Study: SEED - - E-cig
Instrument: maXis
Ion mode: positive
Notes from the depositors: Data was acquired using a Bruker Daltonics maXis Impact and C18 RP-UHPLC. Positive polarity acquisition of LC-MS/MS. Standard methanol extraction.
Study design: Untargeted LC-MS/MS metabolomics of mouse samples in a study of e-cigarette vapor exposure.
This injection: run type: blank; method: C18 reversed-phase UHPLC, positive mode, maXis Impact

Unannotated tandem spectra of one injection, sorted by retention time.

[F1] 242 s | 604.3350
strong (>30%): 604.3356
medium (5-30%): 151.0053 601.3261
weak (<5%): 149.0141

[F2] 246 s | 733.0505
strong (>30%): 622.0238 644.0098 377.0155 131.0012
medium (5-30%): 645.0156 115.0332 378.0125 623.0280 149.0166

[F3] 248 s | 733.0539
strong (>30%): 644.0091 622.0285 377.0160 131.0001 149.0097
medium (5-30%): 623.0281 641.0049 115.0351 645.0138 167.0221

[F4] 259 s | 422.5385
strong (>30%): 131.0012 149.0110
medium (5-30%): 393.9690 98.9745 167.0238 112.9911 116.9817 329.9544 415.9684 413.9781 58.9609 287.9444 269.9424

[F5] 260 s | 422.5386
strong (>30%): 131.0005 149.0114
medium (5-30%): 167.0212 112.9895 297.9865 98.9755 351.9602 132.0070
weak (<5%): 393.9630 413.9739

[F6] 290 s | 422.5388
strong (>30%): 131.0007 149.0104
medium (5-30%): 167.0221 112.9913 98.9747 120.9774 413.9745 393.9695 132.0039 351.9596 415.9720 289.9404 391.9765

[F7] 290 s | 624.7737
strong (>30%): 622.0290
medium (5-30%): 623.0316 540.0052
weak (<5%): 477.9889 558.0159

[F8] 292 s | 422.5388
strong (>30%): 131.0001 149.0109
medium (5-30%): 331.9549 393.9713 112.9896 291.9395 82.9790 413.9779 274.9286 100.9942

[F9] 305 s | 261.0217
strong (>30%): 131.0004 149.0110
medium (5-30%): 167.0222 166.9792 112.9900
weak (<5%): 184.9911 150.0145 168.9718

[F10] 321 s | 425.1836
strong (>30%): 131.0011 149.0113
medium (5-30%): 321.1391 167.0242 393.9713 98.9735 313.0948 112.9900 413.9755 257.0335 351.9579 289.9362 290.9272 415.9694 369.1654 351.1412 100.9910 373.9698 56.9673

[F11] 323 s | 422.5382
strong (>30%): 131.0001 149.0111
medium (5-30%): 112.9901 393.9699 167.0227 98.9765 413.9746 151.0044 116.9828 351.9552

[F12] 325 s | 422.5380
strong (>30%): 131.0006 149.0110
medium (5-30%): 98.9732 82.9798 393.9661 167.0227 331.9567 112.9910

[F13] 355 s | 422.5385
strong (>30%): 131.0003 149.0112
medium (5-30%): 112.9900 393.9744 167.0187 132.0056 98.9757 351.9597 58.9615 333.9505 377.0154 151.0074

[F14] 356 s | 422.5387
strong (>30%): 131.0005 149.0108
medium (5-30%): 112.9897 98.9757 116.9837 413.9785

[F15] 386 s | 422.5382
strong (>30%): 131.0003 149.0108
medium (5-30%): 167.0219 112.9906 393.9692 413.9768

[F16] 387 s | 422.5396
strong (>30%): 131.0010 149.0109
medium (5-30%): 331.9528 167.0224 112.9915 393.9668 98.9736 253.0121

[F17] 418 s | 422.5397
strong (>30%): 131.0000 149.0102
medium (5-30%): 393.9702 287.9497

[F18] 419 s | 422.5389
strong (>30%): 131.0000 149.0118
medium (5-30%): 312.9429 167.0235 150.0200 98.9764

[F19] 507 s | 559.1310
strong (>30%): 559.1330
weak (<5%): 356.0733

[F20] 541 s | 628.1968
strong (>30%): 355.0699 223.0628 299.0603 356.0695
medium (5-30%): 371.0996 225.0423 357.0677 285.0095 281.0499 359.0266 372.1003 224.0611 286.0116 341.0146 429.0826 266.9977 282.0500 300.0618 297.0808 358.0676 625.0356 301.0607

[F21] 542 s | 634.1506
strong (>30%): 634.1498
medium (5-30%): 358.0721 357.0704 223.0657 356.0698 299.0598 302.0571 300.0588
weak (<5%): 372.1013 359.0420 224.0620 283.0454 355.0670

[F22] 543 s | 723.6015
strong (>30%): 723.6013
medium (5-30%): 184.0728
weak (<5%): 185.0748

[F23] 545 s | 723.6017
strong (>30%): 723.6010 184.0715
weak (<5%): 549.4880 720.5505 185.0770 184.8885 550.4886 313.2729 551.4977 284.8123 721.5564

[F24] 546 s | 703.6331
strong (>30%): 703.6322 384.3257
medium (5-30%): 184.0723 401.3516 385.3286 665.6005 402.3560 666.6026
weak (<5%): 355.2940 105.0683 131.0856 403.3588

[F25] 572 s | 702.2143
strong (>30%): 355.0704 223.0634 299.0601 359.0282 356.0695
medium (5-30%): 371.1004 285.0085 281.0510 429.0891 357.0687 341.0179 297.0815 360.0283 224.0635 430.0903 300.0596 225.0423 149.0441 267.0000 361.0244 373.0934 372.1037

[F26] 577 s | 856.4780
strong (>30%): 305.9796 856.4796
medium (5-30%): 306.9803 303.9847
weak (<5%): 552.5082 551.5156 307.9775 268.0031

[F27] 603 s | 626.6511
strong (>30%): 623.0328 624.0332
medium (5-30%): 541.0060 190.9001 542.0136 415.9761 559.0137 476.9866 625.0379
weak (<5%): 540.0068 413.9684 478.9816 622.0267 477.9852 479.9860 475.9897

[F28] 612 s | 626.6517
strong (>30%): 623.0335 624.0341
medium (5-30%): 541.0044 190.9026 559.0175 625.0436 542.0073 540.0007 622.0236
weak (<5%): 477.9926 476.0029 478.9935 393.9750 560.0312

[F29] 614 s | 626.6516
strong (>30%): 623.0313 624.0358
medium (5-30%): 625.0335 541.0052 190.9019 540.0072 478.9877 476.9903 542.0099 479.9987 622.0271
weak (<5%): 559.0176 477.9824 623.3756

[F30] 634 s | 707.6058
strong (>30%): 707.6062
weak (<5%): 190.8988

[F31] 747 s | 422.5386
strong (>30%): 130.9999 149.0103
medium (5-30%): 376.5128 297.4883 288.4879 308.4894 98.9751

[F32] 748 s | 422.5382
strong (>30%): 131.0006 149.0118 112.9902
medium (5-30%): 134.9934 415.9723
